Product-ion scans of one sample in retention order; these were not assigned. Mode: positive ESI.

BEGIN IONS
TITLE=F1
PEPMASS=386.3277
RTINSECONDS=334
99.0777 4
107.0652 5
113.0700 8
115.0871 5
123.1161 5
136.9236 4
137.0963 4
154.9321 7
156.9306 4
159.0760 29
160.0832 4
162.1067 5
172.9571 5
211.2054 10
238.1900 5
270.2509 5
282.1251 5
285.9919 4
305.1163 10
308.8435 5
313.2194 5
323.1147 3
325.2933 6
326.2838 8
327.2521 10
328.2151 5
328.2559 8
341.1299 19
342.1416 5
359.1404 8
364.1512 4
369.2742 35
370.2759 16
371.2307 4
384.3126 5
386.3268 100
END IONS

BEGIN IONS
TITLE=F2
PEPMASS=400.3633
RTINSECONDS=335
95.0837 7
114.0550 7
138.0992 7
142.0972 8
163.1386 6
193.9233 6
200.1707 7
201.1621 6
207.9378 8
218.1195 6
229.9413 7
237.2177 7
238.2238 7
259.1374 6
262.2254 8
281.2477 15
282.2556 5
317.2399 6
321.0865 6
339.0826 5
339.2582 5
362.1205 6
375.1058 7
380.1166 7
384.2599 8
398.3278 100
398.4520 6
END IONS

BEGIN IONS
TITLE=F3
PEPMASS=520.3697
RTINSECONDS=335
98.9845 2
118.0643 2
124.9987 14
149.1382 2
166.0643 3
184.0734 100
185.0759 5
337.2729 92
338.2782 18
339.2803 3
480.4659 2
501.0730 2
503.3367 3
505.9982 2
END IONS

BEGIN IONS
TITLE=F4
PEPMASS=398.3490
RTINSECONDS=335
105.0342 30
105.0689 26
109.1032 39
141.1201 27
144.1021 26
186.0116 30
191.1058 30
208.9396 26
209.9735 24
219.2118 32
237.2214 26
239.1668 30
275.1196 26
281.2499 51
283.1880 26
297.2053 23
299.1585 34
339.2466 100
340.2595 20
341.2633 22
363.2585 34
381.2579 24
382.2671 34
END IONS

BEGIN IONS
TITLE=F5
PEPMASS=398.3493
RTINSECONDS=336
97.0655 40
109.1073 42
125.0939 38
141.1142 33
148.1225 42
149.0992 40
162.1066 38
199.1621 54
203.0415 44
208.0381 46
209.1177 31
209.1519 38
213.0460 37
227.1340 40
237.2501 35
246.9589 48
247.1276 42
258.1557 42
269.1863 38
274.2134 37
281.2460 77
327.1497 37
335.1742 38
339.2548 100
341.7286 38
345.2105 48
345.2372 44
348.1683 38
363.2449 31
END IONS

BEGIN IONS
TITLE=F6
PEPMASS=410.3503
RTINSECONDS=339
105.0322 25
107.0879 25
124.0798 28
133.0842 40
144.0997 31
153.0679 28
175.0970 24
190.0684 27
191.1075 46
198.0527 31
199.1005 24
209.1581 38
211.1699 25
212.0896 24
213.0578 24
213.0908 41
225.1638 24
228.9926 25
231.2140 26
253.2726 26
253.9882 25
261.1705 36
265.2443 26
308.1522 27
325.1499 44
326.1513 31
340.2126 24
351.2542 100
352.2528 48
379.1212 26
392.0862 27
395.1034 27
395.2379 29
395.3170 28
398.1070 68
400.1145 41
END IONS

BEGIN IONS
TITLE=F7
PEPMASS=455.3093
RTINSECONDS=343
99.0282 11
147.0839 14
147.1128 11
149.0604 11
173.0956 19
185.1368 11
215.1318 15
251.2043 11
266.1092 100
299.2521 42
300.2585 7
313.2667 15
359.1943 12
367.2993 11
382.2553 11
389.9669 11
397.3156 11
413.0789 11
413.2603 10
421.2897 11
436.2518 8
438.3249 10
END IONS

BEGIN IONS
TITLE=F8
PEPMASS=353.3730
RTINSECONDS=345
109.1032 13
111.0409 15
165.1636 12
183.1027 12
195.1031 10
228.0968 12
233.1207 12
279.2272 13
291.2134 13
294.1931 12
294.2822 9
295.2135 20
295.2614 16
296.2939 10
311.1818 12
313.1805 12
336.3250 100
337.3276 12
351.1199 40
351.2101 13
END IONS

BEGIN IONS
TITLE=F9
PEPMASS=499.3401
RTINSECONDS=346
99.0817 21
113.0613 28
137.1359 33
175.1077 25
177.1103 26
184.0742 100
185.0803 21
252.1346 27
266.1095 38
310.1360 26
311.2598 49
312.2560 22
313.2352 74
313.2715 24
314.2357 20
337.1063 32
363.3246 24
366.2713 36
389.7943 21
409.2371 25
412.6952 21
420.0502 21
457.2161 25
458.0932 22
467.3134 26
472.1548 15
491.2726 23
496.2909 21
496.3415 25
497.2751 30
497.3503 15
END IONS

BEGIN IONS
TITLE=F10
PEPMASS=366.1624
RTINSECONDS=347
124.9872 100
131.0924 100
211.2016 100
262.9761 96
269.9633 87
347.1342 83
363.1606 91
END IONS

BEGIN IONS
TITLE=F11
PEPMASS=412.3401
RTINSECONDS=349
115.0849 8
115.9567 8
121.1015 9
123.9558 8
138.0851 8
155.9841 7
159.0755 53
219.2091 19
220.2091 9
237.2195 23
238.2196 7
243.1308 10
245.0504 8
277.2163 6
295.2668 16
349.2821 8
351.2934 7
355.2412 7
369.3252 8
371.1577 8
377.2755 8
381.3151 7
382.4690 9
394.8978 7
395.2882 100
396.2925 15
397.3029 10
410.2108 8
412.3378 12
END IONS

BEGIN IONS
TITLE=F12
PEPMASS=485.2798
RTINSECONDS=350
105.0688 7
113.0972 7
122.0286 7
135.1154 5
136.0762 8
141.0845 6
141.1082 6
155.0047 5
162.0205 12
163.1537 6
180.0672 7
183.2210 6
192.0771 6
217.1221 5
247.0900 5
268.8960 5
273.2396 5
285.2413 11
285.7731 6
287.0989 6
289.2521 6
296.1252 7
300.1839 5
311.2563 8
313.2365 100
314.2399 29
315.2377 4
320.2389 6
382.0219 5
384.2912 5
395.0478 5
401.6945 6
425.8476 7
465.2781 6
467.3415 5
END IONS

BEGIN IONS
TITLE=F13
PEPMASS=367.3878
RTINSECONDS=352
135.1177 9
208.0638 8
237.0314 8
280.2593 7
293.0312 7
325.1102 10
328.8671 9
365.1345 100
365.2313 13
365.2646 11
END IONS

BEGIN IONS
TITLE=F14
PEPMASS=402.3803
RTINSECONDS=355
102.0945 8
153.1245 7
198.0806 8
222.9319 7
283.2636 100
284.2701 14
285.2663 6
289.1746 7
295.1966 7
341.2281 5
343.1489 7
359.1530 8
359.2133 7
365.1294 6
374.1976 7
400.3410 5
END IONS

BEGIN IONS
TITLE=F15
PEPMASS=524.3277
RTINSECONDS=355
93.0686 5
98.9828 4
107.0843 5
109.1053 6
119.0862 4
124.9953 8
134.0891 4
141.1626 4
142.0474 4
175.0656 4
184.0737 30
199.1229 5
242.0441 4
247.2434 6
248.1007 6
284.1323 5
319.1479 4
339.2896 100
340.1816 4
340.2897 44
341.1483 4
341.2871 8
341.3082 5
352.2813 8
365.1337 4
382.6948 6
403.3182 4
444.9927 5
453.2212 4
488.3422 5
495.7981 5
498.4951 5
498.9968 4
504.3336 4
521.2318 4
522.3533 21
END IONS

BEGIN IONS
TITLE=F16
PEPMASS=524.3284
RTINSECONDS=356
97.0989 2
98.9897 2
121.1044 2
122.0749 2
125.0037 2
132.0526 2
143.1015 2
157.0911 2
167.0702 2
179.0923 3
181.1683 3
184.0726 22
185.0754 3
211.1324 2
229.1461 2
229.2104 2
237.1486 3
260.0523 4
265.2541 3
318.6829 2
337.1685 2
339.2888 100
339.3551 3
340.2924 39
341.2951 4
352.2827 5
365.1297 4
375.2215 3
411.1701 2
419.2562 3
480.9849 2
482.7393 3
511.3818 4
521.3214 3
522.3583 13
522.8037 2
END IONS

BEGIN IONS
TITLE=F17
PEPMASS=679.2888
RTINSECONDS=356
116.9631 7
122.0793 5
135.0763 7
153.0897 7
204.1339 6
308.9869 6
318.2394 6
318.9136 6
332.1494 5
335.2000 5
336.1617 5
337.1047 100
337.1575 6
337.2013 7
338.1077 33
339.1169 5
341.2379 5
344.7234 6
360.2655 10
365.1338 76
366.1406 22
367.1377 6
390.1046 6
504.3381 4
665.4092 6
677.3352 5
END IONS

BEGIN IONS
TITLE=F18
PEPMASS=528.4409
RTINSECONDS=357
105.0342 9
133.0862 38
134.0891 6
175.1025 6
177.1149 6
194.9987 7
203.1889 6
223.1397 6
229.2118 17
230.2176 9
240.7991 7
258.1782 6
265.1656 15
273.2385 23
274.2546 10
281.1608 7
283.1773 9
309.1902 13
317.2688 11
337.2679 10
338.2761 6
339.2861 9
340.1978 6
340.2940 24
341.2943 22
353.2230 9
371.2297 16
373.2368 9
423.3355 9
433.2319 6
467.3631 6
468.2250 6
511.3839 100
512.3873 33
513.3849 15
525.3027 7
END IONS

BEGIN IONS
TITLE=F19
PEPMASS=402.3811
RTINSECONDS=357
95.0876 12
102.0684 11
105.0346 11
120.0776 10
155.0989 11
177.1096 11
185.1287 11
213.1100 10
219.1278 10
236.0653 10
265.1601 10
283.2631 100
284.2662 13
285.2695 20
296.1812 11
309.1895 13
315.1964 11
365.1426 9
400.3390 38
END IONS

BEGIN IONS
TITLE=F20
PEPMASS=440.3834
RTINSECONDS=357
133.0835 36
141.1673 12
155.1014 8
160.1307 7
166.0899 8
166.9904 7
177.1114 21
185.1940 8
188.1027 14
189.1102 7
191.0728 7
200.1213 7
221.1129 9
221.1350 10
228.8662 7
230.2185 16
239.1422 7
262.2190 8
265.1567 7
269.8817 7
273.2435 9
274.2530 7
283.1753 20
296.1196 7
319.2189 8
338.1876 8
362.2186 8
365.1421 7
379.2953 9
399.6652 9
407.2486 7
415.2375 8
421.3143 7
423.3333 100
424.3350 31
437.2552 8
END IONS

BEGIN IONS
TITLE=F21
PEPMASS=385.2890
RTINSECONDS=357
130.0497 16
131.0674 11
138.0883 73
139.0564 13
139.0908 22
144.0782 11
145.0224 17
155.0915 12
179.1508 14
196.0949 100
197.0941 13
232.1291 15
238.0397 12
276.8569 14
279.1475 12
284.1725 12
309.1615 12
311.2029 12
314.1313 13
353.2133 14
367.2021 11
END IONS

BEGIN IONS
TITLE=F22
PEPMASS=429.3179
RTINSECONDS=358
105.0314 28
128.0621 31
133.0846 26
141.0882 18
147.9943 31
155.1138 32
163.1513 26
177.1070 26
181.1655 31
182.1154 67
189.1074 31
196.0955 100
197.0967 32
199.1257 29
229.2182 28
232.1382 40
240.0284 32
243.1216 32
283.2682 26
293.2152 28
297.2119 26
298.7047 33
323.3117 32
324.3079 28
340.2014 33
366.2827 26
385.1606 28
391.2833 26
413.3031 19
415.2060 22
418.8041 29
426.3568 31
427.0988 65
END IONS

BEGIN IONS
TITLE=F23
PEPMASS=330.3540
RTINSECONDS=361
95.0857 6
102.0530 5
105.0318 6
109.1074 6
120.0636 27
149.0590 100
150.0679 5
169.1929 7
186.0389 5
217.1429 5
237.2164 4
239.1977 6
253.2144 12
269.2747 6
294.3147 13
297.2464 6
312.2535 9
312.3271 44
313.3336 5
END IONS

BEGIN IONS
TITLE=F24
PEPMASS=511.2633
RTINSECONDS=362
158.0120 13
199.1202 15
202.8605 17
241.2129 13
268.1666 14
293.8115 15
327.7184 14
363.1544 18
366.1861 13
370.1438 15
378.1793 32
379.1874 57
380.1930 20
392.2062 23
393.2042 100
394.2148 29
407.2172 22
408.2277 19
434.2093 15
437.1970 40
438.2052 27
439.2006 18
441.2974 14
447.3110 15
451.2118 36
452.2178 72
452.2739 13
453.2216 18
454.2379 15
467.7907 13
468.8076 12
475.3506 13
END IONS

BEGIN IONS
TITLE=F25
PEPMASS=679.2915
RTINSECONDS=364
147.0765 7
159.1207 7
163.0774 7
166.1307 8
168.1045 9
178.1010 9
193.8777 7
229.0494 7
231.1485 7
275.0929 7
283.1541 8
333.2367 7
337.1044 52
337.1982 9
338.1107 16
365.1354 100
366.1390 49
367.1459 5
402.3042 7
458.6885 10
470.7014 8
471.3443 8
473.3752 8
479.1762 8
506.2302 7
540.0858 7
661.4427 8
677.4504 5
END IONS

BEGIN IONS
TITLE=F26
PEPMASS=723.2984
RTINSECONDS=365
95.0856 5
99.0480 4
164.0845 3
227.1279 6
281.2306 3
291.1895 3
308.2112 4
352.2198 4
362.1202 4
364.1889 3
364.6937 3
379.1492 7
381.1084 100
382.1122 20
383.1128 13
384.1261 4
432.9460 5
435.0128 5
449.2299 4
515.3337 3
520.3375 5
526.2180 4
554.2655 3
569.3258 3
703.4839 3
721.3242 3
END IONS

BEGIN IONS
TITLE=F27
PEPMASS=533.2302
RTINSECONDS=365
99.0796 4
105.0332 12
106.0363 6
163.0746 14
164.0794 3
178.9990 5
195.0978 4
197.0186 4
215.0196 5
237.0467 3
277.0729 3
285.1954 3
295.0833 6
301.1152 4
311.0561 2
319.0410 3
341.0719 6
349.1891 3
360.8728 3
360.9257 4
362.0893 4
362.1284 100
363.1281 11
364.1302 3
365.1304 4
370.0941 2
381.0987 9
399.1077 25
477.7718 4
502.3328 3
503.1344 21
504.1465 9
507.1278 3
521.1436 10
522.1369 6
531.3560 3
END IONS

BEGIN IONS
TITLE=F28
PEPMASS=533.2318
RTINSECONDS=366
105.0331 14
113.1015 3
135.0739 3
162.8238 3
163.0751 10
164.0803 5
179.0044 4
197.0169 4
209.0689 3
230.1463 3
243.1371 3
292.0385 3
295.0872 3
305.2552 3
309.1195 4
319.0413 3
327.2612 3
342.0669 3
359.0789 3
360.0857 3
362.1268 100
363.1297 16
363.2905 5
364.1200 5
370.0844 5
381.0993 8
399.1137 16
400.1147 3
434.6565 3
485.8103 3
502.5337 3
503.1401 10
503.2336 3
504.1401 4
515.2574 3
521.1999 4
END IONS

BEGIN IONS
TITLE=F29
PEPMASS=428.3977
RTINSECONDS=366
102.0664 10
105.0322 12
107.0508 10
123.0654 10
141.0894 11
149.0653 10
163.0841 7
223.2050 9
233.0418 11
274.8954 11
309.2815 100
310.2754 15
311.0486 10
327.1030 9
367.2860 8
394.2779 11
418.1128 9
426.3575 78
END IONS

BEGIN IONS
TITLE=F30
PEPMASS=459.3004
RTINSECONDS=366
101.0565 4
105.0358 6
107.0490 10
114.0953 5
115.0525 6
117.0723 4
119.1035 4
128.0576 4
130.0859 4
135.0806 22
147.0805 6
163.0760 13
163.1106 4
164.0770 9
173.0994 8
174.1003 7
175.1130 4
191.1062 100
192.1099 12
193.1097 7
210.0676 5
222.1103 6
251.1050 6
252.1201 6
253.1411 7
292.1098 4
307.1686 4
309.2034 28
310.0521 5
310.2075 6
311.2064 7
316.0005 6
323.1647 19
362.1266 5
378.6798 4
414.0767 5
END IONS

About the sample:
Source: Homo sapiens
Acquired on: maXis
Preparation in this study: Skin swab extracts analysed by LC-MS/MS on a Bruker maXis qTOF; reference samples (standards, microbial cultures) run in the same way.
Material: skin swab
Data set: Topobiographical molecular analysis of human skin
